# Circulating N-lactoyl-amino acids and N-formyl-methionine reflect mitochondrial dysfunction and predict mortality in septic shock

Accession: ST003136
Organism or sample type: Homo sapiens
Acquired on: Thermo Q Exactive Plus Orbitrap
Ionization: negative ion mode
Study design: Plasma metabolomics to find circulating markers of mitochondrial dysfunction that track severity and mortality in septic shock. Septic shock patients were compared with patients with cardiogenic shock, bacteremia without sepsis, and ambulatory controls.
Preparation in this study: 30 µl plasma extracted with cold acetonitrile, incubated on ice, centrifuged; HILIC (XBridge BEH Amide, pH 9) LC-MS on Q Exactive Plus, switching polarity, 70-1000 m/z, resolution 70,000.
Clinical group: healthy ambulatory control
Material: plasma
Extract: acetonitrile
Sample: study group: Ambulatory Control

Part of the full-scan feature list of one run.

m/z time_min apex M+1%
502.737 5.18 2.8e5 -
567.318 5.18 2.3e5 -
183.061 5.18 2.3e5 -
493.732 5.18 2.0e5 -
91.059 5.18 1.9e5 -
86.052 5.18 1.8e5 -
558.211 5.18 1.8e5 -
151.059 5.18 1.6e5 -
113.989 5.18 1.0e5 -
110.025 5.18 1.0e5 -
112.040 5.18 9.9e4 -
224.066 5.18 9.1e4 -
116.026 5.18 9.0e4 -
400.690 5.20 4.7e5 51
495.224 5.20 4.3e5 -
324.073 5.20 4.2e5 -
288.140 5.20 4.2e5 -
282.084 5.20 3.7e5 -
237.092 5.20 2.6e5 -
130.051 5.20 2.3e5 -
377.146 5.20 2.1e5 -
640.334 5.20 1.8e5 -
204.051 5.20 1.7e5 -
186.077 5.20 1.7e5 -
215.068 5.20 1.6e5 -
565.229 5.20 1.6e5 -
226.083 5.20 1.2e5 -
111.009 5.20 1.2e5 -
171.027 5.20 1.2e5 -
249.069 5.20 1.2e5 -
119.038 5.20 1.0e5 -
235.020 5.20 8.8e4 -
320.111 5.20 8.5e4 -
157.036 5.20 8.3e4 -
282.120 5.22 4.0e5 -
162.041 5.22 2.0e5 -
293.176 5.22 1.7e5 -
389.085 5.22 1.3e5 -
243.124 5.22 1.1e5 -
124.040 5.22 8.3e4 -
225.027 5.22 7.5e4 -
553.189 5.24 6.3e5 21
125.018 5.24 6.1e5 -
547.169 5.24 2.5e5 -
217.108 5.24 1.7e5 -
116.973 5.24 1.6e5 -
135.082 5.24 1.4e5 -
263.012 5.24 1.4e5 -
166.984 5.24 9.8e4 -
125.036 5.24 8.9e4 -
221.163 5.24 8.4e4 -
271.006 5.26 6.9e5 -
132.067 5.26 3.6e5 -
342.120 5.26 3.2e5 -
464.208 5.26 2.6e5 -
348.140 5.26 2.5e5 -
99.020 5.26 1.2e5 -
165.019 5.26 1.2e5 -
171.103 5.26 6.3e4 -
115.015 5.26 6.1e4 -
217.048 5.26 4.6e4 -
256.991 5.28 7.3e5 -
189.003 5.28 7.0e5 -
124.015 5.28 6.8e5 -
96.021 5.28 6.7e5 -
183.029 5.28 5.6e5 -
158.082 5.28 2.9e5 -
245.043 5.28 2.5e5 -
160.089 5.28 2.0e5 -
458.188 5.28 1.4e5 -
234.976 5.28 1.1e5 -
111.031 5.28 9.4e4 -
97.005 5.28 8.9e4 -
199.007 5.28 8.5e4 -
157.051 5.28 8.4e4 -
141.031 5.28 7.5e4 -
106.041 5.28 7.2e4 -
346.079 5.28 6.3e4 -
125.900 5.28 5.4e4 -
266.946 5.30 7.5e5 -
737.053 5.30 5.3e5 34
200.986 5.30 4.2e5 -
285.002 5.30 3.5e5 -
372.042 5.30 3.4e5 -
278.981 5.30 3.3e5 -
142.051 5.30 2.7e5 -
117.929 5.30 2.6e5 -
181.001 5.30 2.1e5 -
187.098 5.30 1.6e5 -
134.895 5.30 1.5e5 -
562.053 5.30 1.3e5 -
112.999 5.30 1.2e5 -
88.988 5.30 9.9e4 -
174.041 5.30 9.7e4 -
126.905 5.30 6.4e4 -
135.045 5.30 6.4e4 -
148.041 5.30 5.5e4 -
312.823 5.30 4.5e4 -
322.083 5.32 5.3e5 -
379.013 5.32 3.9e5 -
328.104 5.32 3.3e5 -
373.006 5.32 2.6e5 -
753.025 5.32 1.4e5 -
211.028 5.32 9.1e4 -
114.936 5.32 8.2e4 -
132.020 5.32 6.7e4 -
156.001 5.32 6.2e4 -
116.935 5.32 4.9e4 -
94.005 5.32 4.2e4 -
147.030 5.34 6.1e5 -
191.020 5.34 6.1e5 -
368.983 5.34 1.8e5 -
193.035 5.34 9.3e4 -
108.020 5.34 3.6e4 -
157.062 5.36 5.7e5 -
329.109 5.36 5.5e5 -
365.140 5.36 5.2e5 -
160.062 5.36 4.2e5 -
374.129 5.36 3.9e5 -
378.151 5.36 3.8e5 -
88.041 5.36 3.4e5 -
94.981 5.36 2.0e5 -
264.998 5.36 1.2e5 -
236.861 5.38 2.8e5 -
334.840 5.38 1.3e5 -
146.082 5.38 8.5e4 -
119.017 5.42 6.6e5 -
157.055 5.42 5.4e5 -
200.033 5.42 3.1e5 -
283.054 5.42 2.2e5 -
172.001 5.42 1.6e5 -
233.007 5.42 1.4e5 -
217.012 5.42 1.4e5 -
221.025 5.42 1.0e5 -
215.015 5.42 5.7e4 -
381.030 5.42 4.5e4 -
336.971 5.44 7.0e5 12
238.994 5.44 5.4e5 -
190.011 5.44 3.8e5 -
187.001 5.44 3.7e5 -
435.031 5.44 2.2e5 -
143.970 5.44 2.2e5 -
240.952 5.44 2.1e5 -
277.033 5.44 2.0e5 -
441.052 5.44 1.7e5 -
168.991 5.44 1.6e5 -
214.049 5.44 1.0e5 -
644.801 5.44 1.0e5 -
294.960 5.44 9.0e4 -
550.878 5.46 7.3e5 10
157.002 5.46 6.4e5 -
784.788 5.46 5.8e5 30
434.948 5.46 4.4e5 -
338.929 5.46 4.3e5 -
156.967 5.46 3.8e5 -
436.906 5.46 3.1e5 -
650.852 5.46 2.5e5 -
492.855 5.46 2.3e5 -
532.925 5.46 2.1e5 -
436.946 5.46 1.5e5 -
159.973 5.46 1.3e5 -
392.938 5.46 1.2e5 -
412.908 5.46 1.1e5 -
630.903 5.46 1.0e5 -
742.778 5.46 8.5e4 -
438.904 5.46 8.3e4 -
328.900 5.46 6.1e4 -
492.837 5.46 6.0e4 -
604.866 5.48 4.7e5 -
354.925 5.48 4.5e5 -
256.947 5.48 4.1e5 -
132.947 5.48 4.1e5 -
552.896 5.48 3.3e5 -
842.830 5.48 2.8e5 -
606.864 5.48 2.3e5 -
534.884 5.48 1.2e5 -
393.884 5.48 1.1e5 -
296.919 5.48 9.6e4 -
982.737 5.48 9.1e4 -
71.878 5.48 9.1e4 -
632.861 5.48 8.9e4 -
122.960 5.48 8.3e4 -
592.831 5.48 8.1e4 -
454.919 5.50 6.0e5 -
356.940 5.50 5.9e5 -
97.977 5.50 5.6e5 -
433.907 5.50 4.2e5 -
882.765 5.50 3.3e5 29
116.978 5.50 2.8e5 -
337.928 5.50 2.6e5 -
214.956 5.50 2.1e5 -
531.884 5.50 1.6e5 -
435.905 5.50 1.4e5 -
293.919 5.50 1.3e5 -
258.964 5.50 1.1e5 -
356.923 5.50 1.1e5 -
340.927 5.50 1.0e5 -
391.897 5.50 9.3e4 -
113.001 5.50 7.2e4 -
130.051 5.51 7.1e5 -
648.853 5.51 4.7e5 11
228.028 5.51 3.5e5 -
237.953 5.51 3.2e5 -
680.913 5.51 2.6e5 -
675.902 5.51 2.5e5 -
776.890 5.51 2.4e5 -
158.069 5.51 2.0e5 -
155.924 5.51 1.9e5 -
582.914 5.51 1.6e5 -
134.944 5.51 1.6e5 -
171.006 5.51 1.3e5 -
486.955 5.51 1.3e5 -
510.885 5.51 1.0e5 -
130.931 5.51 9.4e4 -
715.838 5.51 8.5e4 -
213.961 5.51 7.5e4 -
629.860 5.51 5.4e4 -
99.976 5.51 4.8e4 -
172.012 5.53 7.6e5 -
514.995 5.53 7.5e5 -
319.041 5.53 7.5e5 -
440.948 5.53 7.1e5 -
678.913 5.53 6.5e5 -
191.007 5.53 6.1e5 -
577.926 5.53 6.1e5 -
316.031 5.53 5.7e5 -
511.985 5.53 4.9e5 -
93.055 5.53 4.7e5 -
170.033 5.53 4.1e5 -
339.961 5.53 4.1e5 -
147.017 5.53 3.7e5 -
175.012 5.53 3.6e5 -
326.940 5.53 3.4e5 -
718.848 5.53 3.2e5 -
538.925 5.53 3.2e5 -
244.994 5.53 3.0e5 -
92.048 5.53 2.7e5 -
268.104 5.53 2.6e5 -
437.938 5.53 2.5e5 -
620.870 5.53 2.4e5 -
579.924 5.53 2.4e5 -
170.043 5.53 2.4e5 -
169.002 5.53 2.4e5 -
424.917 5.53 2.2e5 -
442.946 5.53 2.0e5 -
119.045 5.53 1.9e5 -
344.969 5.53 1.8e5 -
367.966 5.53 1.8e5 -
484.938 5.53 1.7e5 -
187.997 5.53 1.6e5 -
720.846 5.53 1.4e5 -
535.915 5.53 1.4e5 -
115.984 5.53 1.0e5 -
323.930 5.53 9.7e4 -
314.931 5.53 9.2e4 -
386.961 5.53 8.9e4 -
89.038 5.53 8.8e4 -
584.913 5.53 8.7e4 -
141.955 5.53 8.4e4 -
481.929 5.53 7.9e4 -
129.092 5.53 4.8e4 -
271.114 5.55 6.4e5 -
263.095 5.55 5.3e5 -
277.134 5.55 4.9e5 -
257.066 5.55 4.2e5 -
156.969 5.55 3.6e5 -
160.968 5.55 2.2e5 -
157.021 5.55 2.1e5 -
522.893 5.55 2.0e5 -
274.124 5.55 1.9e5 -
213.039 5.55 1.5e5 -
219.038 5.55 1.4e5 -
156.981 5.57 6.4e5 -
326.016 5.57 5.1e5 -
157.014 5.57 4.7e5 -
423.994 5.57 4.6e5 -
168.018 5.57 2.1e5 -
168.078 5.57 2.1e5 -
427.012 5.57 2.0e5 -
329.035 5.57 1.9e5 -
222.048 5.57 1.2e5 -
156.859 5.57 9.7e4 -
156.925 5.59 7.2e5 -
394.878 5.59 3.7e5 -
157.003 5.59 3.4e5 -
248.000 5.59 1.7e5 -
266.055 5.59 8.4e4 -
492.837 5.59 7.0e4 -
590.812 5.59 5.9e4 -
157.058 5.61 4.2e5 -
271.070 5.61 3.5e5 -
156.970 5.61 3.2e5 -
221.031 5.61 2.7e5 -
350.870 5.61 2.4e5 -
238.093 5.61 2.0e5 -
214.024 5.61 1.9e5 -
244.113 5.61 1.6e5 -
265.075 5.61 1.4e5 -
267.091 5.61 1.4e5 -
448.846 5.61 1.3e5 -
394.859 5.61 1.2e5 -
546.824 5.61 9.0e4 -
95.014 5.61 7.2e4 -
166.062 5.61 5.4e4 -
548.822 5.61 5.1e4 -
252.893 5.63 4.6e5 -
196.926 5.63 2.4e5 -
116.047 5.63 2.2e5 -
296.883 5.63 1.5e5 -
215.015 5.63 1.4e5 -
211.075 5.63 1.3e5 -
425.130 5.63 1.1e5 -
254.891 5.63 1.0e5 -
120.017 5.63 9.8e4 -
314.005 5.63 9.6e4 -
97.965 5.63 9.4e4 -
286.060 5.63 8.8e4 -
123.056 5.63 6.6e4 -
214.960 5.63 6.1e4 -
352.868 5.63 5.9e4 -
132.020 5.63 5.7e4 -
450.845 5.63 4.5e4 -
120.038 5.63 4.2e4 -
327.153 5.65 6.6e5 -
199.001 5.65 6.5e5 -
245.055 5.65 6.4e5 -
94.981 5.65 5.4e5 -
212.160 5.65 3.7e5 -
150.023 5.65 2.6e5 -
155.046 5.65 1.9e5 -
256.086 5.65 1.6e5 -
394.956 5.65 1.5e5 -
296.978 5.65 1.1e5 -
628.770 5.65 5.1e4 -
156.007 5.67 7.4e5 -
218.007 5.67 6.7e5 -
116.960 5.67 5.5e5 -
174.017 5.67 5.3e5 -
105.019 5.67 4.9e5 -
160.949 5.67 3.8e5 -
318.096 5.67 3.0e5 -
120.055 5.67 2.8e5 -
197.033 5.67 2.1e5 -
253.984 5.67 1.8e5 -
119.048 5.67 1.8e5 -
203.104 5.67 1.5e5 -
223.083 5.67 5.8e4 -
293.176 5.67 5.4e4 -
112.040 5.67 4.5e4 -
117.019 5.69 3.1e5 -
91.030 5.69 2.1e5 -
103.004 5.69 1.4e5 -
84.009 5.69 7.3e4 -
143.108 5.69 6.8e4 -
508.965 5.73 6.8e5 -
282.057 5.73 6.4e5 -
582.980 5.73 4.7e5 -
426.962 5.73 3.9e5 -
255.056 5.73 3.8e5 -
672.971 5.75 7.8e5 -
590.968 5.75 6.6e5 -
364.061 5.75 6.0e5 -
813.016 5.75 5.9e5 -
524.996 5.75 5.6e5 -
144.025 5.75 4.4e5 -
754.974 5.75 3.4e5 -
97.027 5.75 2.6e5 -
196.020 5.75 2.6e5 -
895.019 5.75 2.5e5 -
116.972 5.77 7.1e5 -
141.934 5.77 6.8e5 -
140.108 5.77 6.7e5 -
732.056 5.77 5.3e5 -
537.017 5.77 4.5e5 -
836.977 5.77 4.4e5 -
304.847 5.77 4.0e5 -
730.050 5.77 3.8e5 -
305.205 5.77 3.6e5 -
280.979 5.77 3.5e5 -
472.037 5.77 3.4e5 -
198.027 5.77 3.2e5 -
918.978 5.77 2.7e5 -
623.982 5.77 2.7e5 -
289.012 5.77 2.2e5 -
828.990 5.77 2.2e5 -
73.002 5.77 1.9e5 -
70.340 5.78 7.0e5 -
657.499 5.78 5.5e5 -
305.000 5.78 5.0e5 -
746.987 5.78 3.8e5 -
79.451 5.78 3.4e5 -
891.025 5.78 3.4e5 -
118.970 5.78 2.7e5 -
419.063 5.78 2.5e5 -
117.259 5.78 1.6e5 -
780.000 5.80 7.7e5 -
822.006 5.80 5.8e5 -
920.547 5.80 2.7e5 -
127.997 5.82 7.1e5 -
768.021 5.82 5.3e5 -
